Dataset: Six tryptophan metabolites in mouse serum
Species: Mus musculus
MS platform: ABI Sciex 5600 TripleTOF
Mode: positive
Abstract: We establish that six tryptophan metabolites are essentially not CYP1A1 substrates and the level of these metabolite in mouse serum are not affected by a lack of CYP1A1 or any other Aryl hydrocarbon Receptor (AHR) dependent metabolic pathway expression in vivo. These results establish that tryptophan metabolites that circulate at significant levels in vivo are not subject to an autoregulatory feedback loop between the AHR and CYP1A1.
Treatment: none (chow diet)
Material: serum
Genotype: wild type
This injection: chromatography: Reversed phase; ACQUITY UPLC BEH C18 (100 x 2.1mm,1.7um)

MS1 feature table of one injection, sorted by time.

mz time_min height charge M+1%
490.1866 4.32 1.1e2 - -
128.9699 4.32 6.1e1 - -
127.0745 4.36 6.6e2 - -
81.0698 4.36 3.8e2 - -
291.5984 4.36 3.3e2 2 43
114.0911 4.36 3.0e2 - -
341.0216 4.36 1.8e2 - -
285.0310 4.40 8.6e2 - -
201.1102 4.40 5.3e2 - -
116.0697 4.40 9.5e1 - -
183.0984 4.40 9.4e1 - -
153.0532 4.40 6.6e1 - -
130.0507 4.40 5.5e1 - -
182.0794 4.45 1.0e3 - -
288.1801 4.45 1.0e2 - -
116.0718 4.45 8.9e1 - -
131.9289 4.49 1.5e2 - -
197.0784 4.49 1.5e2 - -
159.9633 4.49 1.4e2 - -
359.2031 4.49 1.1e2 - -
223.0962 4.49 8.6e1 - -
211.0946 4.53 1.0e3 - -
365.0843 4.53 9.6e2 1 24
153.0905 4.53 6.5e2 - -
171.1022 4.53 2.7e2 - -
358.1986 4.53 2.3e2 - -
360.1276 4.53 2.1e2 - -
385.6136 4.53 1.2e2 - -
156.9653 4.53 1.2e2 - -
121.0642 4.53 1.2e2 - -
133.9265 4.53 1.1e2 - -
134.0808 4.53 1.0e2 - -
139.9626 4.53 9.6e1 - -
186.9571 4.53 9.4e1 - -
193.0849 4.53 5.6e1 - -
163.0736 4.58 1.2e2 - -
309.2058 4.58 1.1e2 - -
319.1358 4.62 4.6e2 - -
68.9933 4.62 2.0e2 - -
190.9333 4.62 1.6e2 - -
77.9990 4.62 7.3e1 - -
109.1002 4.62 6.0e1 - -
386.1102 4.62 4.9e1 - -
390.1839 4.66 5.1e2 - -
225.0737 4.66 2.6e2 - -
236.9404 4.66 1.5e2 - -
129.0526 4.66 1.3e2 - -
139.0758 4.66 1.1e2 - -
187.0973 4.66 1.1e2 - -
62.8656 4.66 1.0e2 - -
77.3427 4.66 7.6e1 - -
318.9823 4.71 1.9e2 - -
325.0927 4.71 1.8e2 - -
206.1040 4.71 6.5e1 - -
98.9607 4.71 5.1e1 - -
137.0961 4.75 2.1e2 - -
55.0084 4.75 1.7e2 - -
235.1675 4.79 7.4e1 - -
251.0915 4.79 7.4e1 - -
97.0649 4.84 3.6e2 - -
321.0025 4.84 1.9e2 - -
203.0522 4.88 1.2e3 - -
213.1108 4.88 1.1e3 1 16
195.1012 4.88 5.4e2 - -
177.0905 4.88 5.2e2 - -
481.1373 4.88 3.0e2 - -
285.1302 4.88 1.8e2 - -
332.0919 4.88 1.2e2 - -
179.0696 4.88 5.6e1 - -
257.9806 4.92 8.4e2 1 13
308.9627 4.92 5.4e2 - -
134.0596 4.92 4.9e2 - -
492.9725 4.92 3.4e2 - -
289.1254 4.92 3.4e2 - -
292.9905 4.92 2.7e2 - -
308.0864 4.92 1.5e2 - -
133.0513 4.92 1.4e2 - -
214.0172 4.92 1.4e2 - -
371.1001 4.92 1.0e2 - -
527.2858 4.92 8.9e1 - -
177.0540 4.92 8.3e1 - -
143.9582 4.92 8.1e1 - -
361.2357 4.92 6.6e1 - -
115.9633 4.92 5.9e1 - -
232.9770 4.97 4.2e2 - -
132.0442 4.97 3.4e2 - -
205.0875 4.97 9.0e1 - -
127.0389 4.97 8.2e1 - -
190.9313 5.01 8.3e1 - -
262.1655 5.05 4.4e2 - -
199.0955 5.05 4.3e2 - -
309.2035 5.05 1.9e2 - -
247.0851 5.05 8.2e1 - -
215.0893 5.05 7.1e1 - -
207.0630 5.18 1.3e3 - -
245.1353 5.18 1.3e3 - -
167.0705 5.18 2.2e2 - -
56.0116 5.18 1.7e2 - -
257.1412 5.18 1.4e2 - -
149.0588 5.18 1.4e2 - -
392.2870 5.18 1.2e2 - -
151.0752 5.22 1.1e3 - -
123.0801 5.22 1.1e3 - -
232.1533 5.22 6.3e2 - -
165.0908 5.22 2.2e2 - -
95.0858 5.22 1.9e2 - -
155.1059 5.22 1.8e2 - -
515.2842 5.22 1.6e2 - -
171.0991 5.27 5.2e2 - -
195.9127 5.27 1.4e2 - -
336.1295 5.27 1.3e2 - -
129.0528 5.31 3.4e2 - -
265.1053 5.31 2.1e2 - -
612.3327 5.31 1.8e2 - -
148.0398 5.31 1.1e2 - -
53.8443 5.31 1.0e2 - -
349.1816 5.31 9.6e1 - -
114.0911 5.35 4.5e2 - -
139.0755 5.35 3.3e2 - -
161.0957 5.35 1.9e2 - -
245.0767 5.35 1.9e2 - -
313.1417 5.35 1.6e2 - -
223.1524 5.35 1.5e2 - -
190.9342 5.35 1.2e2 - -
149.0228 5.35 1.2e2 - -
186.9561 5.35 1.1e2 - -
183.1013 5.40 7.6e2 - -
119.0853 5.40 2.3e2 - -
236.9414 5.40 1.4e2 - -
656.3569 5.40 1.3e2 - -
193.9234 5.40 8.8e1 - -
384.3085 5.40 7.9e1 - -
137.0957 5.44 2.9e2 - -
55.0064 5.44 1.5e2 - -
191.0685 5.44 1.1e2 - -
164.9209 5.44 5.1e1 - -
71.9289 5.48 8.2e1 - -
146.0601 5.53 4.8e2 - -
215.1252 5.53 4.0e2 - -
192.0652 5.53 3.3e2 - -
225.1119 5.53 3.0e2 - -
91.0539 5.53 1.7e2 - -
143.9580 5.53 1.5e2 - -
98.9611 5.53 9.8e1 - -
167.9173 5.57 5.9e1 - -
232.1545 5.61 9.6e2 - -
243.1223 5.61 4.8e2 1 28
749.4216 5.61 2.7e2 - -
414.2698 5.61 1.2e2 - -
121.0640 5.61 9.1e1 - -
145.0489 5.66 4.6e2 - -
724.4024 5.66 4.1e2 - -
166.0855 5.66 3.4e2 - -
120.0806 5.66 3.2e2 - -
114.0909 5.66 2.3e2 - -
205.0861 5.66 2.1e2 - -
208.9439 5.66 1.9e2 - -
60.0441 5.66 1.0e2 - -
145.9294 5.66 9.8e1 - -
116.0709 5.66 7.0e1 - -
195.0634 5.70 1.7e2 - -
361.2324 5.70 8.0e1 - -
413.2636 5.74 1.7e2 - -
316.0604 5.79 1.3e3 - -
723.4024 5.79 2.2e2 - -
153.0903 5.83 1.2e3 - -
563.2385 5.87 3.6e2 - -
267.1198 5.87 3.6e2 - -
620.7444 5.92 3.8e2 2 61
245.0792 5.92 1.9e2 - -
876.4803 5.92 1.8e2 - -
538.2398 5.92 1.8e2 - -
499.2879 5.96 7.6e2 - -
185.1161 5.96 2.5e2 - -
477.3058 5.96 2.5e2 - -
307.5838 5.96 1.1e2 - -
199.0959 6.00 2.1e2 - -
271.1145 6.04 9.8e2 - -
195.0990 6.04 7.7e2 - -
166.0855 6.04 3.6e2 - -
860.4873 6.04 2.1e2 - -
833.2544 6.04 1.8e2 2 55
191.0675 6.09 2.0e2 - -
945.5426 6.09 1.3e2 - -
811.7703 6.09 1.3e2 2 80
878.4951 6.09 1.2e2 - -
313.1456 6.09 1.2e2 - -
707.4071 6.13 9.7e2 1 43
239.0890 6.13 7.3e2 - -
140.0676 6.13 6.8e2 - -
181.0831 6.13 5.9e2 - -
771.2868 6.13 3.2e2 2 90
737.4174 6.13 2.4e2 - -
217.1059 6.13 1.2e2 - -
283.1141 6.17 1.1e3 - -
373.1461 6.17 1.0e3 - -
311.2065 6.17 3.3e2 - -
297.1317 6.17 2.8e2 - -
333.1557 6.17 2.5e2 - -
775.4558 6.17 2.0e2 - -
279.1224 6.17 1.8e2 - -
513.3016 6.17 1.2e2 - -
251.1240 6.17 8.4e1 - -
269.1369 6.17 6.9e1 - -
91.0541 6.17 6.4e1 - -
407.2240 6.22 9.9e2 - -
215.1262 6.22 7.7e2 - -
193.0825 6.22 1.6e2 - -
275.1603 6.22 1.6e2 - -
946.5385 6.22 1.0e2 - -
483.2873 6.26 2.5e2 - -
566.3318 6.26 1.5e2 - -
239.1248 6.26 1.0e2 - -
236.9401 6.26 1.0e2 - -
71.9289 6.26 9.1e1 - -
213.1086 6.30 5.9e2 - -
185.1136 6.30 3.6e2 - -
259.1520 6.30 3.0e2 - -
194.1168 6.30 2.7e2 - -
161.0952 6.30 2.6e2 - -
831.4915 6.30 2.1e2 - -
663.3818 6.30 2.0e2 - -
193.0838 6.30 2.0e2 - -
571.7975 6.30 1.6e2 - -
610.3538 6.35 1.2e3 1 34
848.4825 6.35 2.9e2 - -
125.0593 6.39 9.9e2 - -
272.0343 6.39 9.8e2 - -
223.0939 6.39 5.7e2 - -
818.4735 6.39 5.3e2 1 81
143.0698 6.39 4.4e2 - -
308.0868 6.39 9.6e1 - -
465.1411 6.39 9.3e1 - -
120.0800 6.43 1.4e3 - -
188.0702 6.43 1.2e3 - -
204.1214 6.43 8.9e2 - -
183.0992 6.43 6.7e2 - -
245.1063 6.43 4.6e2 - -
225.1111 6.43 3.3e2 - -
454.2848 6.43 2.4e2 - -
959.5490 6.43 2.1e2 1 54
560.8042 6.43 1.8e2 - -
547.9203 6.43 1.8e2 - -
126.9639 6.43 1.6e2 - -
235.0942 6.43 1.4e2 - -
84.9589 6.43 1.2e2 - -
169.0851 6.48 2.1e2 - -
191.0683 6.48 2.1e2 - -
279.0925 6.48 1.2e2 - -
237.1093 6.48 1.2e2 - -
336.1259 6.48 6.7e1 - -
130.0646 6.52 5.1e2 - -
624.3347 6.52 1.4e2 - -
774.4548 6.52 1.3e2 - -
62.8656 6.52 1.2e2 - -
114.9697 6.52 1.2e2 - -
209.1152 6.52 1.1e2 - -
303.1766 6.56 8.8e2 1 30
139.0748 6.56 6.3e2 - -
215.1258 6.56 5.8e2 - -
929.5443 6.56 5.8e2 1 45
959.5614 6.56 4.6e2 1 24
179.1062 6.56 4.5e2 - -
372.2574 6.56 3.1e2 - -
887.0285 6.56 2.6e2 - -
616.8368 6.56 2.2e2 - -
265.1040 6.56 2.2e2 - -
594.8565 6.56 1.7e2 - -
546.8035 6.56 1.6e2 - -
624.3679 6.56 1.4e2 - -
281.1943 6.56 1.2e2 - -
196.0939 6.61 9.4e2 - -
627.3263 6.61 3.6e2 - -
608.3406 6.61 2.6e2 - -
400.2927 6.61 2.3e2 - -
156.9652 6.61 1.2e2 - -
134.0810 6.61 8.2e1 - -
68.0114 6.65 9.8e2 - -
55.0077 6.65 1.6e2 - -
721.4209 6.69 9.0e2 1 36
285.1300 6.69 8.2e2 - -
650.8639 6.69 2.0e2 - -
350.2265 6.69 1.5e2 - -
55.9338 6.69 1.0e2 - -
998.0958 6.69 9.8e1 - -
649.8879 6.74 1.5e2 - -
671.8775 6.74 1.3e2 - -
316.0678 6.78 6.0e2 - -
515.8164 6.78 1.6e2 - -
727.4041 6.82 5.7e2 - -
706.4049 6.82 4.0e2 2 117
335.1250 6.82 3.4e2 - -
117.9339 6.82 3.3e2 - -
663.8737 6.82 3.2e2 - -
461.7940 6.82 2.8e2 - -
190.9326 6.82 2.7e2 - -
532.8046 6.82 2.0e2 - -
392.2878 6.82 1.1e2 - -
832.4913 6.87 7.9e2 1 61
839.4844 6.87 1.6e2 - -
405.7599 6.87 1.6e2 - -
762.9321 6.87 1.2e2 - -
943.5615 6.91 4.7e2 1 69
713.4140 6.91 3.2e2 - -
193.0835 6.91 2.7e2 - -
719.4090 6.91 2.7e2 - -
461.2917 6.91 2.1e2 - -
125.0953 6.91 1.6e2 - -
98.9605 6.91 1.2e2 - -
183.1010 6.95 1.4e3 - -
991.6775 6.95 1.0e3 - -
991.7398 6.95 8.2e2 - -
933.5147 6.95 6.9e2 - -
330.0766 6.95 6.5e2 - -
881.7636 6.95 6.2e2 - -
151.0744 6.95 5.5e2 - -
137.0956 6.95 4.9e2 - -
881.6583 6.95 4.8e2 - -
587.3325 6.95 4.1e2 2 104
173.0792 6.95 3.7e2 - -
831.4697 6.95 3.4e2 - -
602.3394 6.95 3.3e2 - -
195.0998 6.95 3.3e2 - -
399.2568 6.95 3.3e2 - -
565.8515 6.95 3.2e2 - -
119.0854 6.95 2.8e2 - -
782.9415 6.95 2.8e2 - -
783.9511 6.95 2.5e2 - -
123.0801 6.95 2.5e2 - -
483.2767 6.95 2.4e2 - -
565.3555 6.95 2.1e2 - -
186.9546 6.95 1.7e2 - -
236.1665 6.95 1.7e2 - -
124.0858 6.95 1.5e2 - -
72.9364 6.95 1.5e2 - -
933.4572 6.99 6.9e2 - -
933.4035 6.99 6.0e2 - -
642.8683 6.99 5.7e2 2 75
991.8010 6.99 5.5e2 - -
881.7117 6.99 3.5e2 - -
774.9447 6.99 3.4e2 2 103
762.4327 6.99 2.8e2 - -
769.4410 6.99 2.2e2 - -
620.8822 6.99 2.1e2 - -
544.6608 6.99 1.3e2 - -
347.2024 7.04 1.1e3 - -
325.2223 7.04 1.8e2 - -
60.0441 7.04 1.2e2 - -
830.4749 7.08 3.9e2 2 56
883.9591 7.08 2.5e2 - -
905.4948 7.08 1.6e2 - -
594.3440 7.12 5.0e2 2 63
227.1260 7.12 4.5e2 - -
335.0232 7.12 3.3e2 - -
676.4167 7.12 3.2e2 - -
245.1387 7.12 2.5e2 - -
213.1111 7.12 2.5e2 - -
788.4568 7.12 2.4e2 - -
163.0753 7.12 2.2e2 - -
618.7116 7.12 2.1e2 - -
236.9393 7.12 1.5e2 - -
581.6880 7.12 1.5e2 3 152
251.1250 7.12 1.4e2 - -
128.9501 7.12 1.4e2 - -
184.0589 7.12 1.1e2 - -
209.1177 7.12 1.0e2 - -
249.1844 7.12 1.0e2 - -
158.9607 7.17 9.9e2 - -
698.4015 7.17 6.4e2 2 93
713.4043 7.17 4.2e2 2 53
873.5039 7.17 3.6e2 2 59
657.8738 7.17 3.5e2 2 46
538.8107 7.17 3.4e2 - -
895.0068 7.17 3.3e2 - -
155.1056 7.17 3.0e2 - -
864.5017 7.17 2.5e2 - -
126.9589 7.17 1.8e2 - -
732.4270 7.17 1.7e2 - -
271.1496 7.17 1.5e2 - -
888.0060 7.17 1.4e2 - -
235.0935 7.21 8.5e2 - -
539.3053 7.21 6.1e2 - -
649.8753 7.21 4.6e2 - -
929.0407 7.21 3.6e2 - -
516.8311 7.21 3.5e2 - -
769.4488 7.21 2.9e2 - -
517.3260 7.21 2.1e2 - -
839.4735 7.21 2.1e2 - -
96.9605 7.21 2.0e2 - -
249.1084 7.21 1.4e2 - -
525.3288 7.21 1.3e2 - -
465.2664 7.25 9.8e2 1 29
753.9345 7.25 5.9e2 2 108
886.0098 7.25 2.4e2 2 105
619.0448 7.25 1.7e2 - -
656.0640 7.30 2.6e2 - -
941.5454 7.30 2.2e2 - -
83.9965 7.30 1.1e2 - -
809.4682 7.34 6.8e2 2 74
997.5763 7.34 2.4e2 - -
